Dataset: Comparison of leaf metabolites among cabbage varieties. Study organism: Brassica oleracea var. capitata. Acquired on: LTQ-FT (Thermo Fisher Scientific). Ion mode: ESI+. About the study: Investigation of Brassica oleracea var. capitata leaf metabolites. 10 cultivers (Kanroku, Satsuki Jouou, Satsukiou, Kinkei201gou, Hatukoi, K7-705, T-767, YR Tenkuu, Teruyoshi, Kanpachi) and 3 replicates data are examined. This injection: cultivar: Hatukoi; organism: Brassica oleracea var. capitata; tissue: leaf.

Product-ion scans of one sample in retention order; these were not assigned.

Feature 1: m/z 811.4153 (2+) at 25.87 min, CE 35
# very strong (70-100%)
736.9826
# strong (30-70%)
680.0999,736.2582
# medium (10-30%)
666.1065,1164.5538,1165.5293,787.9620,788.6242,722.6497,681.0424
# weak (0-10%)
1065.4390,727.9675,1221.5586,793.2170,1166.6084,1222.4788,801.6998,1066.5629

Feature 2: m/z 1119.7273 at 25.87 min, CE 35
# very strong (70-100%)
1104.2217
# strong (30-70%)
810.9386
# medium (10-30%)
649.0969,659.4402,957.0653
# weak (0-10%)
792.5343

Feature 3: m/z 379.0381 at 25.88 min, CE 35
# very strong (70-100%)
310.9419
# strong (30-70%)
310.0027

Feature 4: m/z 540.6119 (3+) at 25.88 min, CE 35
# very strong (70-100%)
736.9070
# strong (30-70%)
736.2277
# medium (10-30%)
509.8691,483.6942,525.9816,491.5628,626.0969
# weak (0-10%)
419.4943,249.3296,527.3694,496.7433,623.3449,294.2699,455.1570,728.3984,826.8890,493.4655,463.4241

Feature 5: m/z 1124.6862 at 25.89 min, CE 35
# very strong (70-100%)
1066.6553,1065.6613
# medium (10-30%)
1106.6449,1105.6519
# weak (0-10%)
995.6708,994.5894,1038.6230,1096.5830

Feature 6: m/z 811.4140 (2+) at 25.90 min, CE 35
# very strong (70-100%)
736.9943,736.3450,680.0913
# medium (10-30%)
1164.5388,788.4861,722.6335,1165.5898,665.9370,680.9886,787.8098,1222.4862,1065.4746,793.1739
# weak (0-10%)
801.6985,1066.4915,793.9918,727.7309,1221.4630

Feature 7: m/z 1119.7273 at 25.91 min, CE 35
# very strong (70-100%)
925.2444,971.6899,731.2322,733.1150,588.4441
# strong (30-70%)
895.4712,836.4091,837.5323,1100.8193,963.0204

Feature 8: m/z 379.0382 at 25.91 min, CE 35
# very strong (70-100%)
310.9635
# strong (30-70%)
310.0476

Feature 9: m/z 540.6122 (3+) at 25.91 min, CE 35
# very strong (70-100%)
455.0345,360.9175,523.4182,736.3915
# strong (30-70%)
512.9846,419.3069,378.4108,476.2691,449.3799,427.2783,351.2996,801.4588
# medium (10-30%)
442.8992,626.2958,520.3868,428.4700,445.8789,439.4824

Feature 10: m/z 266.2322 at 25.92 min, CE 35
# very strong (70-100%)
238.0359
# strong (30-70%)
202.0692
# medium (10-30%)
249.2257,167.0890,166.0479
# weak (0-10%)
174.0243,251.0360,138.0964,202.9161,250.2216

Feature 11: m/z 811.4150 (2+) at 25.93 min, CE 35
# very strong (70-100%)
736.5894
# medium (10-30%)
680.4847,679.8585,788.1213,737.4479,1164.5945,666.0571
# weak (0-10%)
1165.5896,722.4391,793.5358,1065.4817,723.1246,1221.5374,801.7407,1066.4543,1222.5830,788.9611,727.7545

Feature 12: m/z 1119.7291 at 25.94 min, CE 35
# very strong (70-100%)
1079.0231
# strong (30-70%)
777.3657,749.4103
# medium (10-30%)
844.5129,1101.4821

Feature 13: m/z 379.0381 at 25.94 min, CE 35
# very strong (70-100%)
310.9525
# strong (30-70%)
309.9921

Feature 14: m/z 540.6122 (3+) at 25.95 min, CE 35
# very strong (70-100%)
483.8386
# strong (30-70%)
736.3211,521.6516,680.5823,407.2697,523.0602
# medium (10-30%)
482.3737,489.8680,527.3753,441.2968,522.3704,413.5317,417.3906,415.8998,310.3089,377.8862,643.2099,355.4896

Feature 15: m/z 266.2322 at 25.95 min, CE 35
# very strong (70-100%)
238.0431
# strong (30-70%)
201.9770
# medium (10-30%)
166.0782,249.1374
# weak (0-10%)
174.1404,248.1605,250.9797,239.0651,250.0473,167.0362,203.0581

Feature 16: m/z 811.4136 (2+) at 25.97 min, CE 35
# very strong (70-100%)
736.5896
# medium (10-30%)
680.4947,679.8136,737.4883,788.1679,1164.5503,666.0808,722.6428,1165.5321
# weak (0-10%)
793.1843,1065.4778,801.7284,1221.5410,794.0404,1222.5793,1066.4539,994.4202

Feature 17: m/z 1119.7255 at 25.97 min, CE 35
# very strong (70-100%)
961.2705
# strong (30-70%)
1101.5852
# medium (10-30%)
634.3534,963.0540,542.3287,498.2156,381.6776,751.4525,871.4542,810.9819
# weak (0-10%)
1083.3470,865.9309,1075.4105,1091.9099,987.9683,648.2312,877.6199

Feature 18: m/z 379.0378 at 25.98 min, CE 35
# very strong (70-100%)
310.9214
# medium (10-30%)
309.9150

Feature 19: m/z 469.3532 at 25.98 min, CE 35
# very strong (70-100%)
340.0911
# strong (30-70%)
451.5304,404.1409,382.6667,437.0066,450.6826,355.3041,263.2679
# medium (10-30%)
264.9849,428.4100,262.0986,220.9799,402.4949,423.1887,425.2447,363.6573,297.1177,304.9993

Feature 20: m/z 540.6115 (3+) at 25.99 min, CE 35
# very strong (70-100%)
482.8516,523.1525
# strong (30-70%)
736.6047,446.3886,356.4872,379.3964,512.2536,491.7808,361.4457,509.0506
# medium (10-30%)
428.4506,327.5435,310.0864,424.0916,812.5823,407.7062,325.1469,266.2656

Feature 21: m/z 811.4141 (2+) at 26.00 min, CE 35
# very strong (70-100%)
736.6414
# strong (30-70%)
680.1439
# medium (10-30%)
737.4636,788.1229,1165.5591,1164.5376,666.1315,722.7366
# weak (0-10%)
680.8681,793.5873,1066.5413,1222.6194,1065.4688,1221.6381,788.9836,802.0897,994.4292,727.8270

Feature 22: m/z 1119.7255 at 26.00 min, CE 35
# very strong (70-100%)
1015.0537
# strong (30-70%)
1101.6027,936.6980,1006.5950,1092.5325
# medium (10-30%)
957.4269,1008.9060
# weak (0-10%)
609.1060,681.3664

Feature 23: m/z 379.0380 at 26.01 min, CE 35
# very strong (70-100%)
310.9506
# strong (30-70%)
310.0466

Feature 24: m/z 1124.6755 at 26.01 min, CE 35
# very strong (70-100%)
1066.6382
# strong (30-70%)
1065.6191
# medium (10-30%)
1106.6873,1105.8364
# weak (0-10%)
995.6167,994.6453,1038.6831,1096.7087

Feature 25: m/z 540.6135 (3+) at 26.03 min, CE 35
# very strong (70-100%)
736.2434
# strong (30-70%)
495.3942,874.1275,522.2791
# medium (10-30%)
477.6709,513.1413,399.4956,342.1274,474.3568,504.3672,328.2712,481.5861,523.3781,283.1014,327.0933,512.3522,497.2299,437.2419

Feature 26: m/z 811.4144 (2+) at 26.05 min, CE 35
# very strong (70-100%)
736.6674
# strong (30-70%)
680.1745
# medium (10-30%)
737.4592,788.0730,722.6608,1164.5278,1165.5465,680.9995
# weak (0-10%)
793.4522,666.2164,1221.5811,728.0912,788.9536,801.6758,1065.5712,1066.5200,994.5166,1222.6671

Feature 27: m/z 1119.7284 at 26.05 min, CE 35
# very strong (70-100%)
1010.9834,795.3394
# strong (30-70%)
682.0103,688.8121,867.6554
# medium (10-30%)
1075.6211,877.4559,878.1533,380.2944,895.1646
# weak (0-10%)
461.3973,491.1113,610.4180,1030.6119

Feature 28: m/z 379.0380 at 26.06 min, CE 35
# very strong (70-100%)
310.9648
# medium (10-30%)
309.9678

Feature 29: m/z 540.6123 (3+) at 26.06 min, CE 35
# very strong (70-100%)
736.4022,522.3152,481.3621
# strong (30-70%)
459.8082,497.3743
# medium (10-30%)
399.3967,495.0871,358.8879,277.1407,499.3196,504.3964,276.2924,251.1843,522.9876,424.9473,396.4965,916.0877,259.2501

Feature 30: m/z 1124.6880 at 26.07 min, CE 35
# very strong (70-100%)
1066.6366,1065.6659
# medium (10-30%)
1106.6655,1105.6715
# weak (0-10%)
995.6121,994.5337,1096.6550,1037.6006

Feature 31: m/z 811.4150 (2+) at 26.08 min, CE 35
# very strong (70-100%)
736.7188
# strong (30-70%)
680.1306
# medium (10-30%)
788.2902,737.5716,1165.5916,680.9411,722.8715,1164.5303,666.5472
# weak (0-10%)
1222.6078,793.2675,1065.5808,727.7918,794.1238,1066.5435,1221.6260,788.9956,1166.5117

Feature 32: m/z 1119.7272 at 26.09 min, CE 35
# very strong (70-100%)
1101.4602
# strong (30-70%)
874.6338,779.6034,908.7660,1076.0864,892.4524
# medium (10-30%)
1013.3801,944.2712,1091.8464

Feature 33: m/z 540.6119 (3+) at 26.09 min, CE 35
# very strong (70-100%)
522.3944
# medium (10-30%)
399.3873,481.5457,362.3128,784.4940,813.0538
# weak (0-10%)
512.4385,377.9781,310.2986,444.6245,227.2290,482.2060,523.2741,557.5307,509.4531,333.1716,402.2531,419.6047

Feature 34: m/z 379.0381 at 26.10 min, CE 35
# very strong (70-100%)
310.9753
# strong (30-70%)
309.9983

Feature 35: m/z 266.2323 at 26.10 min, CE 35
# very strong (70-100%)
237.8939
# strong (30-70%)
201.9908
# medium (10-30%)
166.0718,251.0724
# weak (0-10%)
167.1872,248.1172,250.2450,248.9451,222.7869,195.1516

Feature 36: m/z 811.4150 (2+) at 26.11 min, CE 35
# very strong (70-100%)
736.6964
# strong (30-70%)
680.4384
# medium (10-30%)
737.3901,788.5019,679.8204,1165.5298,666.2331,723.0662
# weak (0-10%)
1164.5170,1222.6843,728.1373,794.0647,1065.5192,1066.5581,1221.5675,1166.5242,793.1588,681.3865

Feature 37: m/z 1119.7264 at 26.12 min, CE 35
# very strong (70-100%)
1086.6116
# strong (30-70%)
1101.2725
# medium (10-30%)
706.4127,908.6044
# weak (0-10%)
1047.6000,779.9032,751.1847

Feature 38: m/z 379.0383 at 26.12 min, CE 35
# very strong (70-100%)
310.9564
# medium (10-30%)
309.9676

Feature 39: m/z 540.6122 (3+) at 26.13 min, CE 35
# very strong (70-100%)
522.4139
# medium (10-30%)
736.1904,181.3939,523.2028,483.8439,399.2554,366.0896,527.4727,482.9572,517.9673,751.4538,808.5622,476.9958
# weak (0-10%)
503.4791,350.2083,335.7164,727.4009,558.9179

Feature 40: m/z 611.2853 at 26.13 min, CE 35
# very strong (70-100%)
449.2675,398.2193
# strong (30-70%)
397.2335,448.2556,450.2596,578.2851
# medium (10-30%)
399.2248,437.2250,195.0752,579.2888,369.2703,366.2682
# weak (0-10%)
196.0859,436.2806,236.2121,368.1889,365.1989,438.2616

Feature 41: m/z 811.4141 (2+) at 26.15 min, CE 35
# very strong (70-100%)
736.6323
# strong (30-70%)
680.4819
# medium (10-30%)
679.7916,737.4656,788.6061,1165.5867,722.6811,1164.5497,787.9012,666.0137
# weak (0-10%)
793.1684,801.6517,1065.4427,1221.6078,794.1186,1222.5752,1066.4598,727.5757

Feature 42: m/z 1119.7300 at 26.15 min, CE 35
# very strong (70-100%)
1080.3550
# strong (30-70%)
783.2737
# medium (10-30%)
1071.5961,796.2208,1081.4312,734.9673
# weak (0-10%)
1087.7266,722.5888,694.1312,556.5382,819.9015

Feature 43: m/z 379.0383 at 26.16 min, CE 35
# very strong (70-100%)
310.9612
# strong (30-70%)
310.0642

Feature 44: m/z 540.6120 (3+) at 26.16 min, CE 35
# very strong (70-100%)
522.3217
# strong (30-70%)
736.4708
# medium (10-30%)
735.5611,406.5305,189.2334,341.1080,522.9606,496.8691,472.0371,379.1287
# weak (0-10%)
285.2457,419.3832,518.6848,308.1398,407.2497,355.6609,512.7430,424.5534

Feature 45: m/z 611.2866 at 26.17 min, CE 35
# very strong (70-100%)
398.2132,449.2623
# strong (30-70%)
397.2499,448.2689,578.2231
# medium (10-30%)
399.2928,195.0752,450.2574,437.2323,366.1949
# weak (0-10%)
369.2584,579.2719,436.3029,368.3400,236.2041,365.2249,196.1308,237.2087

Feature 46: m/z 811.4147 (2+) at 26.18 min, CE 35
# very strong (70-100%)
736.6077
# strong (30-70%)
680.5474
# medium (10-30%)
679.7891,737.4798,788.1662,1164.5195,722.6528,1165.6140
# weak (0-10%)
665.7735,1221.5039,1065.4369,666.5463,801.7377,727.8055,793.4482,1222.6179,723.6869,1166.6030

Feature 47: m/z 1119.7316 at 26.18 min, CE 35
# very strong (70-100%)
1008.5598,957.5525
# medium (10-30%)
1065.6239,990.0166,1006.2153,963.7063,765.2317,747.2047,586.9286,496.3474
# weak (0-10%)
1101.2474,592.5743

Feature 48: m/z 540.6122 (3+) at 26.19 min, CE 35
# very strong (70-100%)
522.1962
# strong (30-70%)
507.9294,424.9626
# medium (10-30%)
362.1431,399.7039,466.5912,420.2076,382.5135,314.0719,200.3918,338.1156
# weak (0-10%)
504.1874,423.0681

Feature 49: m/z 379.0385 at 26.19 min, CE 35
# very strong (70-100%)
310.9525
# strong (30-70%)
309.9677

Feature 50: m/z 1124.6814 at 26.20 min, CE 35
# very strong (70-100%)
1065.6954,1066.6324
# medium (10-30%)
1106.6143,1105.6333
# weak (0-10%)
994.5822,995.6493,1038.5831,1037.6396,1095.6211,1096.7058

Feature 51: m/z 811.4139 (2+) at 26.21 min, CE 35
# very strong (70-100%)
737.0260,736.3139,680.1013
# medium (10-30%)
788.0118,1164.4666,1165.5605,722.6707,666.1038,680.9849,793.1815,788.9141,801.6956
# weak (0-10%)
728.1620,1065.4395,1221.5457,1222.6029,1066.4991,793.9492

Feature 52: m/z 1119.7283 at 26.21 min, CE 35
# very strong (70-100%)
1014.0122
# strong (30-70%)
805.9706,800.1697,987.4253,435.2355,535.3942
# medium (10-30%)
1021.0562

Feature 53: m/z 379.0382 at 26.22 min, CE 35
# very strong (70-100%)
310.9318
# strong (30-70%)
309.9197

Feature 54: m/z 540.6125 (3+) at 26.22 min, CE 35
# very strong (70-100%)
522.1028
# strong (30-70%)
494.5911,522.9952
# medium (10-30%)
475.7428,896.6774,483.2923,469.2291,379.1491,497.3536,496.3030,523.9210,246.2787,396.3771,398.7706,323.5132,232.3700
# weak (0-10%)
472.2195,399.4724

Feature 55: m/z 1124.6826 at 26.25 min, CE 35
# very strong (70-100%)
1065.6820,1066.6445
# medium (10-30%)
1106.6367,1105.6094
# weak (0-10%)
994.5747,995.6519,1037.5768,1095.6219,1038.6232,1096.6821

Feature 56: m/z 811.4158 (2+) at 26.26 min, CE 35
# very strong (70-100%)
736.5963
# strong (30-70%)
680.5056
# medium (10-30%)
679.8111,1164.5938,737.4607,788.1234,722.6669,1165.6337
# weak (0-10%)
666.5244,1065.5283,1221.5374,788.9602,727.8113,801.7892,665.8627,793.3171,994.4206,794.1351

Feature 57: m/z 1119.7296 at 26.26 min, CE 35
# very strong (70-100%)
520.8290,1101.5588,751.4276,1073.6809
# strong (30-70%)
1089.9138,676.0938,990.2805,736.4624,470.4405,1083.1925,957.7076
# medium (10-30%)
1087.6281

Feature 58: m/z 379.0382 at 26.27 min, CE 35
# very strong (70-100%)
310.9435
# strong (30-70%)
309.9721

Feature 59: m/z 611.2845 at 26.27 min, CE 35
# very strong (70-100%)
449.2153,398.2045
# strong (30-70%)
397.2305,448.2318
# medium (10-30%)
450.2917,578.2433,399.3485,579.3386,195.1018,437.1970,366.2648
# weak (0-10%)
369.2532,368.2995,436.3250,196.0831,593.3227,365.3827,236.2325

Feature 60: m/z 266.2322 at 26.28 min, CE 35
# very strong (70-100%)
238.0292
# strong (30-70%)
202.0884
# medium (10-30%)
251.1343,249.0053,174.1244,166.0487
# weak (0-10%)
239.0870,250.1589,167.1627,174.9799

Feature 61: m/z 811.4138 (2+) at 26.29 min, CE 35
# very strong (70-100%)
736.6445
# strong (30-70%)
680.4923
# medium (10-30%)
679.7997,737.5690,788.1290,1164.5676,666.1652,722.7545,1165.5840
# weak (0-10%)
1065.4480,1221.6334,789.0038,793.6359,1222.5730,1066.4718,994.4307,727.7188,728.6169

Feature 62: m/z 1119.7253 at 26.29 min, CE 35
# very strong (70-100%)
1089.1732,859.6255
# strong (30-70%)
1004.7531,808.9388,640.4922,1066.6422
# medium (10-30%)
913.6888,1085.6537

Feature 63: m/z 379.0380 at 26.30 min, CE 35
# very strong (70-100%)
310.9684
# strong (30-70%)
309.9863

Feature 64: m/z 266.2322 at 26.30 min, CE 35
# very strong (70-100%)
237.9615,202.0743
# medium (10-30%)
251.1114,166.0676
# weak (0-10%)
249.0896,174.1161,239.0942,223.0284,167.0933,203.0733

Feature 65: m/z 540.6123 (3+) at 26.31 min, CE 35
# very strong (70-100%)
736.3297
# medium (10-30%)
679.9730,518.2766,519.9441,522.2170,467.0425,490.9792
# weak (0-10%)
496.4149,365.9875,583.3853,525.7514,513.3623,470.5854,1137.4993,455.2263,274.2270

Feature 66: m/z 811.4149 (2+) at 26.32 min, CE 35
# very strong (70-100%)
736.9732
# strong (30-70%)
680.1454,736.3057
# medium (10-30%)
788.2726,680.9222,1165.5442,666.1535,1164.5042,722.7477,789.0637
# weak (0-10%)
793.1725,794.0262,1222.6169,1066.5653,1065.4220,723.4796,1166.5676,728.1360

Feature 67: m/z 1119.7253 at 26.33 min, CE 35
# very strong (70-100%)
957.0532
# strong (30-70%)
1091.6543,761.3239,1053.6824,929.5586,876.6594
# medium (10-30%)
1103.3430,750.1902

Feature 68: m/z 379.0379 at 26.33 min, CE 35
# very strong (70-100%)
310.9773
# strong (30-70%)
309.9889

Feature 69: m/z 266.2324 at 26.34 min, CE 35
# very strong (70-100%)
237.9576
# strong (30-70%)
202.0448
# medium (10-30%)
249.2118,166.1085
# weak (0-10%)
167.1002,251.0277,248.2081,174.1749

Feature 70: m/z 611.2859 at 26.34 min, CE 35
# very strong (70-100%)
449.2514,398.2026
# strong (30-70%)
397.2487,448.2364,450.2505,578.2384,399.2040
# medium (10-30%)
437.2407,195.0677,579.2676,366.2147
# weak (0-10%)
369.2705,368.1465,196.1252,436.2109,365.2483,367.2201,236.1643

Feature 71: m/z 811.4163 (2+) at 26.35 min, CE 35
# very strong (70-100%)
736.9893
# strong (30-70%)
736.3644,680.5189
# medium (10-30%)
788.5559,679.8711,1164.5638,1165.5603,722.6575
# weak (0-10%)
1065.4904,1222.5886,794.0595,666.4334,665.8220,801.7839,1066.5723,1221.5920,787.7674,1166.5374

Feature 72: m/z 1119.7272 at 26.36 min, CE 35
# very strong (70-100%)
957.0583,1055.3966
# strong (30-70%)
1077.3738,1101.0083,550.3395,1087.3003,750.0941
# medium (10-30%)
1076.6997,615.5767,666.6047

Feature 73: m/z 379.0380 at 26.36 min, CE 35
# very strong (70-100%)
310.9396
# medium (10-30%)
309.9249

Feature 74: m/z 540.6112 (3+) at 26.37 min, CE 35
# very strong (70-100%)
497.6135,522.4749,371.2573
# strong (30-70%)
526.8177,523.1771,735.7899,494.6392,512.3776,509.1805,480.4756,377.3386,727.8830
# medium (10-30%)
293.3431,310.0964,318.5684,364.3058,455.5466,249.0921
